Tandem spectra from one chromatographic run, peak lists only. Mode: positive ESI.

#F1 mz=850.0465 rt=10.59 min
117.0872[5], 185.9535[5], 215.9660[6], 230.9244[4], 273.1036[4], 283.1731[4], 289.9474[5], 291.9420[5], 299.9242[4], 305.2467[6], 309.9823[4], 339.9432[10], 340.9277[10], 359.9420[7], 360.7581[4], 480.7270[4], 523.8889[5], 550.5986[7], 584.7764[4], 615.6046[5], 633.0888[5], 655.9553[6], 669.5001[5], 676.9760[5], 743.4282[5], 761.9678[6], 762.5138[5], 772.5349[5], 779.5223[4], 795.0228[6], 807.8987[5], 807.9986[100], 808.4377[6], 808.9323[5], 809.0110[18], 850.0470[20]

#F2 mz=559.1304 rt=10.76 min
137.9692[4], 149.0485[5], 224.0620[5], 227.0332[4], 242.8506[2], 242.9452[2], 262.1758[2], 281.9379[3], 287.9818[3], 299.0655[3], 299.0937[2], 300.0728[3], 303.0145[4], 309.8600[2], 314.2335[4], 315.8480[2], 342.7626[3], 355.0711[3], 357.0557[2], 358.8096[3], 371.0923[2], 373.0954[9], 375.1116[3], 428.2891[5], 450.7357[2], 464.7525[3], 466.7326[4], 495.7365[3], 504.7049[4], 507.6816[3], 524.9062[3], 536.6996[3], 539.3857[3], 556.3673[3], 559.1328[100]

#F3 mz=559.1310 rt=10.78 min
111.1187[2], 133.0654[2], 177.1097[4], 185.1106[3], 202.0127[2], 211.0221[2], 223.0643[1], 224.0581[2], 225.0490[2], 227.0469[3], 274.8239[2], 275.8410[1], 278.8399[2], 286.8434[1], 289.0186[2], 299.1374[1], 312.7906[1], 346.7481[2], 354.2369[2], 358.0760[2], 368.8630[2], 373.0445[2], 373.0993[3], 374.0972[3], 424.7202[2], 465.1649[2], 472.6852[2], 473.9773[1], 476.7296[2], 515.1879[2], 525.6572[2], 529.8176[2], 541.0118[3], 551.3853[2], 551.8447[2], 559.1324[100]

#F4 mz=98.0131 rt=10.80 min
78.9996[34], 88.0035[100], 98.0153[45]

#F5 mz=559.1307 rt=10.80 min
162.9089[4], 234.9314[8], 261.8204[6], 330.0825[4], 350.7092[6], 360.9283[7], 371.0897[7], 373.0640[5], 387.1055[8], 388.2401[6], 388.8469[4], 419.1997[7], 423.8002[7], 426.7648[6], 440.1756[7], 443.1277[5], 455.2126[5], 458.8610[6], 464.7811[7], 469.7475[5], 473.9956[6], 475.7649[10], 492.0023[4], 492.6647[4], 499.2611[10], 508.1798[5], 517.1932[7], 519.6261[7], 520.7492[5], 530.6906[7], 532.4872[6], 532.9546[7], 556.3032[7], 556.8743[7], 557.3795[10], 559.1280[100]

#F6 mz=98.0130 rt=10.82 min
89.0072[30], 98.0128[100]

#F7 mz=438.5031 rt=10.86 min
83.0192[3], 90.9753[3], 107.0814[2], 135.9816[3], 137.1350[3], 157.0142[2], 174.9072[4], 174.9913[4], 186.0759[3], 217.0291[4], 232.0999[4], 234.8683[2], 288.9317[5], 294.8045[2], 300.9095[3], 304.9991[2], 310.8253[2], 315.8088[2], 318.9432[4], 331.3139[4], 335.7127[4], 336.9539[5], 340.3244[3], 342.6858[3], 352.8652[3], 353.1825[3], 369.0670[3], 371.0514[3], 373.7820[2], 377.3371[3], 389.7094[3], 395.8411[4], 396.4289[3], 401.8142[5], 424.7383[4], 438.5074[100]

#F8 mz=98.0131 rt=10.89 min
87.0033[69], 88.0065[32], 89.0039[41], 92.9439[14], 96.0076[37], 98.0150[100]

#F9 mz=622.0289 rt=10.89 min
117.0882[6], 146.0144[10], 159.1380[7], 201.9742[7], 214.1146[9], 217.1396[9], 241.1482[6], 243.9336[7], 244.9068[9], 253.1253[6], 271.9656[6], 288.9810[11], 292.2292[8], 292.9122[7], 303.0941[9], 312.8422[9], 331.9585[7], 334.9258[9], 355.1559[7], 368.7945[7], 393.9696[5], 428.9868[6], 449.8740[8], 455.9568[8], 531.7310[9], 537.1345[9], 538.9904[6], 540.0145[14], 573.3650[11], 573.6430[6], 575.3760[6], 576.9742[7], 585.0398[10], 619.3654[17], 620.3581[8], 622.0235[100]

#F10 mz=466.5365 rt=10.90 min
188.0304[3], 202.8556[2], 233.8608[4], 242.2893[7], 277.9124[3], 307.1778[3], 312.9183[2], 314.0118[2], 326.0386[3], 384.7476[2], 388.0623[3], 419.7220[2], 423.2493[4], 426.8799[2], 432.5238[4], 440.9402[2], 443.1366[2], 461.9265[3], 466.5335[100]

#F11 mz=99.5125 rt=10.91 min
74.9374[9], 78.9989[9], 88.0046[38], 97.0098[100]

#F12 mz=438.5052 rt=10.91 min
101.0685[5], 105.1076[4], 125.0028[5], 155.0037[6], 162.9095[6], 172.9905[4], 184.0723[14], 186.2184[3], 192.9179[2], 219.0165[3], 231.0648[3], 240.8412[2], 245.0858[5], 248.9544[5], 262.9090[3], 267.7838[4], 269.0835[4], 270.3132[4], 271.8795[3], 280.8111[4], 282.0909[3], 300.9738[4], 313.1686[3], 333.0461[3], 350.3518[2], 352.8559[3], 361.1006[5], 374.8020[4], 390.1554[3], 396.1912[3], 397.8129[4], 401.7307[4], 410.7253[4], 421.3544[3], 438.5013[100]

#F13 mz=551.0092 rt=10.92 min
87.0451[56], 117.9592[14], 119.9566[14], 145.0887[22], 158.9652[15], 167.9437[15], 200.1188[16], 229.1335[19], 232.0881[14], 254.9710[16], 268.9960[30], 284.7192[26], 287.1695[24], 333.1432[17], 352.8138[14], 375.3220[23], 432.2832[18], 463.6968[18], 471.9930[15], 484.6896[17], 525.6500[14], 526.5049[16], 527.9849[16], 529.0009[21], 529.2108[20], 529.9905[16], 531.1972[18], 536.9951[100], 539.4955[27], 540.0004[28], 545.3759[13]

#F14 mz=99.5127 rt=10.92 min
74.9379[7], 78.9877[5], 88.0029[17], 93.0013[8], 97.0094[100], 98.0084[25]

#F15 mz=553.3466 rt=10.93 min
78.9288[7], 87.0454[14], 95.0089[6], 115.9655[10], 133.9757[7], 169.0668[5], 171.0886[5], 177.1120[6], 185.1167[5], 200.0994[8], 203.1340[5], 204.1065[6], 226.9175[4], 229.9230[7], 236.9497[6], 254.0065[5], 273.8345[5], 372.2396[6], 447.8858[5], 468.7468[5], 485.7687[5], 499.6804[6], 501.3127[5], 512.7158[6], 513.0317[9], 527.9879[11], 528.2120[7], 528.3951[6], 528.4920[5], 528.9917[9], 536.9977[8], 537.5010[10], 537.9943[6], 550.8681[6], 551.3595[6], 553.3467[100]

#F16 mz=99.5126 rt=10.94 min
78.9987[13], 84.9458[9], 88.0039[17], 88.9978[5], 90.9462[9], 97.0103[100], 98.0069[33]

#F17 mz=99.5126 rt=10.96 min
87.0050[10], 88.0045[26], 92.9471[8], 93.9568[7], 97.0097[100], 97.0956[6], 98.0089[5]

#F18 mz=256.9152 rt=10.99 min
84.0824[47], 85.1012[19], 115.9682[30], 117.0676[41], 139.9773[34], 139.9981[26], 141.0054[27], 154.9404[31], 156.1068[40], 161.9864[24], 201.1904[16], 208.8846[16], 232.9131[26], 233.1586[80], 233.9021[54], 234.0383[41], 234.8968[20], 235.8954[69], 251.9062[100], 255.0824[30]

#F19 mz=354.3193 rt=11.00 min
75.0256[9], 95.0166[9], 107.0361[11], 117.0695[10], 118.9540[7], 119.0732[8], 129.0681[7], 131.0722[6], 131.0916[7], 132.0934[7], 164.1182[9], 177.1620[7], 181.0982[6], 184.0750[19], 220.8703[9], 242.8458[5], 243.2145[8], 260.0311[9], 261.0768[5], 264.2699[14], 268.8946[8], 292.7922[6], 308.9080[11], 313.2935[12], 331.3065[100], 332.3024[16], 333.2796[5], 333.3065[6], 333.8228[7], 340.7349[10], 348.8260[5], 354.3162[43]

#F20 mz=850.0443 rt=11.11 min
87.0223[5], 87.0462[14], 160.1164[10], 175.2219[5], 203.8732[4], 214.9116[5], 218.1544[7], 235.0369[4], 245.9350[4], 252.9739[4], 284.8105[7], 299.9320[4], 319.9500[4], 324.9246[4], 355.0759[4], 411.9335[4], 455.2878[4], 471.9686[5], 531.5482[4], 564.9822[4], 568.7794[4], 573.6945[4], 593.1133[4], 655.9656[5], 675.9889[8], 676.3262[4], 758.5519[5], 760.8069[4], 788.0220[4], 802.5170[5], 808.0051[100], 808.0991[4], 808.4433[4], 808.9982[12], 847.5644[6], 850.0543[27]

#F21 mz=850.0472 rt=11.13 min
108.0902[11], 175.1285[6], 227.9008[6], 245.9363[9], 307.9750[7], 319.9341[9], 347.1186[8], 352.2158[7], 363.7804[7], 376.7298[6], 397.0309[8], 424.7675[11], 454.6935[9], 519.6942[5], 528.3550[11], 534.1899[7], 547.0207[6], 563.8904[9], 563.9649[7], 611.6376[6], 675.9552[11], 675.9919[12], 678.2956[7], 680.9802[7], 714.4238[8], 715.2114[8], 715.5737[6], 784.0583[7], 807.4331[9], 807.8902[6], 807.9952[100], 808.9940[16], 826.5381[6], 846.5757[11], 848.3052[6], 850.0444[40]

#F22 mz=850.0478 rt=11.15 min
87.0421[6], 140.9574[7], 155.9842[5], 175.9972[6], 197.1170[5], 209.9841[6], 214.0124[5], 224.8973[8], 257.9442[8], 261.1699[6], 284.8227[5], 289.2088[6], 300.9265[13], 319.9290[6], 349.1967[5], 411.6952[11], 446.6729[5], 453.9344[6], 523.9454[6], 524.5838[6], 543.9546[6], 549.7118[6], 560.1699[5], 675.9919[16], 695.9932[8], 724.5878[6], 726.8644[5], 743.9973[5], 806.5350[6], 807.8975[8], 807.9993[100], 808.8726[5], 808.9943[22], 827.5230[5], 838.8814[5], 850.0425[26]

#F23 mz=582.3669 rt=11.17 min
87.0458[20], 115.0698[4], 139.0726[3], 163.0934[6], 184.0776[5], 184.8895[6], 185.0184[4], 190.8958[3], 193.8942[4], 200.1242[4], 229.1422[12], 258.1545[4], 261.1671[6], 266.1617[7], 373.8222[3], 374.7459[4], 415.7726[5], 446.7257[4], 448.7411[4], 458.9491[4], 473.1052[4], 527.6631[3], 536.7213[3], 539.2025[4], 548.2001[4], 556.6131[4], 559.8768[5], 560.3802[4], 579.4207[4], 579.8406[3], 579.8958[29], 580.3931[14], 582.3660[100]

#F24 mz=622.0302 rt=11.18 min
83.0240[9], 135.9743[6], 162.9083[16], 168.9471[6], 171.0100[15], 184.8878[5], 195.0387[6], 206.9570[6], 211.0247[5], 226.9756[6], 227.9606[9], 228.9351[5], 229.9206[10], 244.9209[6], 245.9320[9], 247.9348[8], 267.9501[7], 286.8116[5], 291.9426[5], 292.9324[7], 351.9569[5], 370.7920[7], 393.9312[6], 425.7611[10], 434.7345[7], 464.3570[9], 468.7024[7], 533.3334[9], 558.0219[5], 577.7473[8], 616.9818[6], 619.0926[6], 619.3804[14], 619.4310[14], 620.3688[17], 622.0242[100]

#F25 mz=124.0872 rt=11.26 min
115.9616[15], 124.0871[100]

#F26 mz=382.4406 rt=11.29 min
87.0393[5], 142.9679[6], 149.1335[3], 159.0108[5], 160.9116[4], 170.9556[4], 186.2218[4], 190.8969[3], 198.8631[5], 256.9207[4], 270.3192[4], 298.8073[9], 310.8426[4], 320.7865[3], 329.2797[4], 338.3369[4], 339.1798[3], 346.7952[5], 358.8099[4], 361.0163[7], 361.2144[7], 379.7843[2], 379.8199[4], 380.2529[6], 382.4429[100]

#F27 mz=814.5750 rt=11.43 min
146.9792[5], 184.0737[100], 185.0773[9], 577.0744[4], 631.5063[2], 632.5104[2], 755.4967[13], 756.5041[5], 814.5749[26]

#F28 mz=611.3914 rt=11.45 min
87.0444[39], 145.9111[9], 184.8905[12], 193.0130[6], 201.0273[6], 222.9799[11], 223.0592[5], 258.1633[19], 282.2784[5], 312.8621[8], 335.2860[5], 372.9933[8], 402.1387[6], 404.7324[6], 415.7768[7], 485.3271[5], 502.8824[8], 503.0953[5], 520.6830[5], 522.7969[12], 523.1555[7], 531.6840[7], 533.3519[6], 535.6484[9], 543.1088[10], 588.3868[18], 588.9009[7], 591.8306[7], 608.9127[14], 609.8534[7], 611.3880[100]

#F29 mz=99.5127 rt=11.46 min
88.0024[25], 88.9971[8], 96.9680[9], 97.0101[100], 97.0838[8]

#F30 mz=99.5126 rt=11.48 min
74.9367[20], 78.9988[13], 87.0030[14], 88.0052[32], 92.9481[8], 93.9997[12], 97.0098[100], 98.0007[7]

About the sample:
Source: Mus musculus
Acquired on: Bruker impact HD (Q-TOF)
Material: urine
Time: embryonic day 17.5
Data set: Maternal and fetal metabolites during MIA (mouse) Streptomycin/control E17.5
